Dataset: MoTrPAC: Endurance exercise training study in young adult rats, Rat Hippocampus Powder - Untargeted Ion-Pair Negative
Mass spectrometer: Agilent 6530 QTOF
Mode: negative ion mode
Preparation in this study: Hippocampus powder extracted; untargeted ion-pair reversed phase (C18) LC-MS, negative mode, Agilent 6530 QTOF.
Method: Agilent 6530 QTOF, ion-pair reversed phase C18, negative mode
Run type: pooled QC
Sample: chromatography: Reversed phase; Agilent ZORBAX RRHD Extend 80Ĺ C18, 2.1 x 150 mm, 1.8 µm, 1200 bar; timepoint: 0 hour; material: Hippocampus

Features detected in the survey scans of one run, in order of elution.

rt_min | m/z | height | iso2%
13.39 | 545.025 | 1.0e3 | -
13.39 | 648.044 | 1.0e3 | -
13.41 | 683.038 | 2.6e3 | -
13.41 | 657.032 | 2.1e3 | -
13.41 | 721.046 | 2.0e3 | -
13.41 | 793.055 | 2.0e3 | -
13.41 | 649.027 | 1.6e3 | -
13.41 | 718.042 | 1.4e3 | -
13.41 | 595.032 | 1.4e3 | -
13.41 | 921.050 | 1.4e3 | -
13.41 | 925.048 | 1.2e3 | -
13.41 | 632.027 | 1.1e3 | -
13.41 | 866.065 | 1.1e3 | -
13.41 | 812.045 | 1.0e3 | -
13.42 | 737.043 | 2.5e3 | -
13.42 | 697.042 | 2.4e3 | -
13.42 | 755.043 | 2.2e3 | -
13.42 | 703.042 | 2.1e3 | -
13.42 | 615.032 | 1.8e3 | 79
13.42 | 775.050 | 1.7e3 | -
13.42 | 627.025 | 1.6e3 | -
13.42 | 824.050 | 1.1e3 | -
13.42 | 1041.047 | 1.0e3 | -
13.42 | 995.061 | 1.0e3 | -
13.42 | 959.073 | 1.0e3 | -
13.44 | 749.047 | 2.3e3 | -
13.44 | 709.044 | 2.3e3 | -
13.44 | 809.056 | 2.2e3 | -
13.44 | 779.045 | 2.2e3 | -
13.44 | 687.034 | 2.0e3 | -
13.44 | 449.153 | 1.8e3 | -
13.44 | 909.039 | 1.5e3 | -
13.44 | 700.032 | 1.5e3 | -
13.44 | 664.030 | 1.4e3 | -
13.44 | 826.037 | 1.3e3 | -
13.44 | 646.031 | 1.2e3 | -
13.44 | 955.064 | 1.1e3 | -
13.44 | 750.036 | 1.1e3 | -
13.44 | 842.036 | 1.1e3 | -
13.44 | 949.049 | 1.0e3 | -
13.46 | 514.284 | 2.5e3 | -
13.46 | 675.039 | 2.2e3 | -
13.46 | 801.041 | 2.1e3 | -
13.46 | 669.034 | 2.0e3 | -
13.46 | 685.038 | 2.0e3 | -
13.46 | 639.037 | 2.0e3 | -
13.46 | 873.047 | 2.0e3 | -
13.46 | 821.051 | 1.9e3 | -
13.46 | 613.026 | 1.9e3 | -
13.46 | 663.029 | 1.8e3 | -
13.46 | 605.024 | 1.5e3 | -
13.46 | 917.062 | 1.5e3 | -
13.46 | 925.061 | 1.4e3 | -
13.46 | 848.060 | 1.4e3 | -
13.46 | 834.044 | 1.4e3 | -
13.46 | 623.026 | 1.4e3 | -
13.46 | 794.056 | 1.1e3 | -
13.47 | 555.354 | 2.7e3 | -
13.47 | 757.042 | 2.2e3 | -
13.47 | 771.045 | 2.2e3 | -
13.47 | 851.047 | 1.9e3 | -
13.47 | 919.059 | 1.7e3 | -
13.47 | 899.060 | 1.6e3 | -
13.47 | 881.056 | 1.6e3 | -
13.47 | 887.053 | 1.6e3 | -
13.47 | 601.021 | 1.5e3 | -
13.47 | 889.062 | 1.5e3 | -
13.47 | 901.049 | 1.5e3 | -
13.47 | 575.021 | 1.4e3 | -
13.47 | 905.054 | 1.4e3 | -
13.47 | 895.049 | 1.4e3 | -
13.47 | 674.038 | 1.4e3 | -
13.47 | 680.030 | 1.4e3 | -
13.47 | 702.040 | 1.4e3 | -
13.47 | 635.037 | 1.3e3 | -
13.47 | 810.042 | 1.3e3 | -
13.47 | 738.054 | 1.1e3 | -
13.47 | 927.064 | 1.1e3 | -
13.47 | 573.016 | 1.1e3 | -
13.47 | 726.042 | 1.0e3 | -
13.47 | 668.029 | 9.9e2 | -
13.49 | 769.047 | 2.3e3 | -
13.49 | 761.044 | 2.2e3 | -
13.49 | 841.048 | 2.2e3 | -
13.49 | 869.067 | 2.0e3 | -
13.49 | 619.021 | 2.0e3 | -
13.49 | 655.029 | 1.9e3 | -
13.49 | 719.044 | 1.9e3 | -
13.49 | 679.043 | 1.9e3 | -
13.49 | 673.040 | 1.9e3 | -
13.49 | 885.057 | 1.8e3 | -
13.49 | 722.044 | 1.7e3 | -
13.49 | 653.037 | 1.7e3 | -
13.49 | 631.027 | 1.6e3 | -
13.49 | 621.034 | 1.4e3 | -
13.49 | 716.035 | 1.4e3 | -
13.49 | 804.046 | 1.3e3 | -
13.49 | 903.070 | 1.3e3 | -
13.49 | 860.048 | 1.2e3 | -
13.49 | 652.034 | 1.1e3 | -
13.49 | 872.060 | 1.0e3 | -
13.49 | 559.024 | 9.9e2 | -
13.49 | 585.019 | 9.8e2 | -
13.49 | 971.058 | 9.7e2 | -
13.51 | 695.027 | 2.7e3 | -
13.51 | 791.045 | 2.6e3 | -
13.51 | 751.040 | 2.6e3 | -
13.51 | 855.055 | 2.4e3 | 82
13.51 | 691.040 | 2.2e3 | -
13.51 | 743.039 | 2.2e3 | -
13.51 | 711.040 | 2.0e3 | -
13.51 | 823.048 | 1.9e3 | -
13.51 | 857.970 | 1.9e3 | -
13.51 | 681.026 | 1.9e3 | -
13.51 | 710.049 | 1.6e3 | -
13.51 | 850.079 | 1.3e3 | -
13.51 | 664.034 | 1.2e3 | -
13.51 | 555.013 | 1.2e3 | -
13.51 | 792.063 | 1.1e3 | -
13.51 | 591.033 | 1.1e3 | -
13.51 | 512.111 | 1.1e3 | -
13.51 | 589.021 | 1.0e3 | -
13.51 | 610.030 | 1.0e3 | -
13.51 | 545.013 | 9.9e2 | -
13.52 | 715.043 | 3.2e3 | -
13.52 | 326.122 | 3.0e3 | -
13.52 | 241.144 | 2.6e3 | -
13.52 | 695.038 | 2.5e3 | -
13.52 | 677.036 | 2.4e3 | -
13.52 | 729.043 | 2.3e3 | -
13.52 | 723.044 | 2.2e3 | -
13.52 | 688.029 | 2.0e3 | -
13.52 | 831.048 | 2.0e3 | -
13.52 | 877.055 | 1.9e3 | -
13.52 | 736.043 | 1.6e3 | -
13.52 | 942.950 | 1.6e3 | -
13.52 | 1027.925 | 1.5e3 | -
13.52 | 907.074 | 1.5e3 | -
13.52 | 897.062 | 1.4e3 | -
13.52 | 820.040 | 1.3e3 | -
13.52 | 694.046 | 1.2e3 | -
13.52 | 648.033 | 1.2e3 | -
13.52 | 945.057 | 1.2e3 | -
13.52 | 935.063 | 1.2e3 | -
13.52 | 115.921 | 1.1e3 | -
13.54 | 759.038 | 2.5e3 | -
13.54 | 767.042 | 2.5e3 | -
13.54 | 739.042 | 2.4e3 | -
13.54 | 773.041 | 2.3e3 | -
13.54 | 725.044 | 2.3e3 | -
13.54 | 763.036 | 2.0e3 | -
13.54 | 603.034 | 1.9e3 | -
13.54 | 671.041 | 1.8e3 | -
13.54 | 518.057 | 1.8e3 | -
13.54 | 662.040 | 1.6e3 | -
13.54 | 929.063 | 1.5e3 | -
13.54 | 411.099 | 1.4e3 | -
13.54 | 323.148 | 1.3e3 | -
13.54 | 933.061 | 1.2e3 | -
13.54 | 889.146 | 1.2e3 | -
13.54 | 686.047 | 1.1e3 | -
13.54 | 427.133 | 1.0e3 | -
13.54 | 957.060 | 9.9e2 | -
13.56 | 819.047 | 2.4e3 | -
13.56 | 821.043 | 2.3e3 | -
13.56 | 717.032 | 2.3e3 | -
13.56 | 851.044 | 2.3e3 | -
13.56 | 689.036 | 2.3e3 | -
13.56 | 799.039 | 2.1e3 | -
13.56 | 829.053 | 2.1e3 | -
13.56 | 811.044 | 2.1e3 | -
13.56 | 755.048 | 2.1e3 | -
13.56 | 859.053 | 2.0e3 | -
13.56 | 532.111 | 2.0e3 | -
13.56 | 868.061 | 1.9e3 | -
13.56 | 861.050 | 1.5e3 | -
13.56 | 1112.900 | 1.4e3 | -
13.56 | 1197.879 | 1.4e3 | -
13.56 | 862.052 | 1.4e3 | -
13.56 | 551.020 | 1.3e3 | -
13.56 | 606.028 | 1.0e3 | -
13.56 | 828.052 | 1.0e3 | -
13.57 | 789.043 | 2.6e3 | -
13.57 | 707.032 | 2.3e3 | -
13.57 | 825.048 | 2.2e3 | -
13.57 | 745.037 | 2.2e3 | -
13.57 | 702.054 | 2.0e3 | -
13.57 | 849.052 | 1.9e3 | -
13.57 | 867.049 | 1.9e3 | -
13.57 | 645.033 | 1.9e3 | -
13.57 | 647.030 | 1.8e3 | -
13.57 | 643.033 | 1.7e3 | -
13.57 | 641.021 | 1.5e3 | -
13.57 | 728.043 | 1.4e3 | -
13.57 | 617.086 | 1.3e3 | -
13.57 | 660.038 | 1.3e3 | -
13.57 | 762.068 | 1.2e3 | -
13.57 | 858.036 | 1.2e3 | -
13.57 | 679.086 | 1.2e3 | -
13.57 | 640.040 | 1.0e3 | -
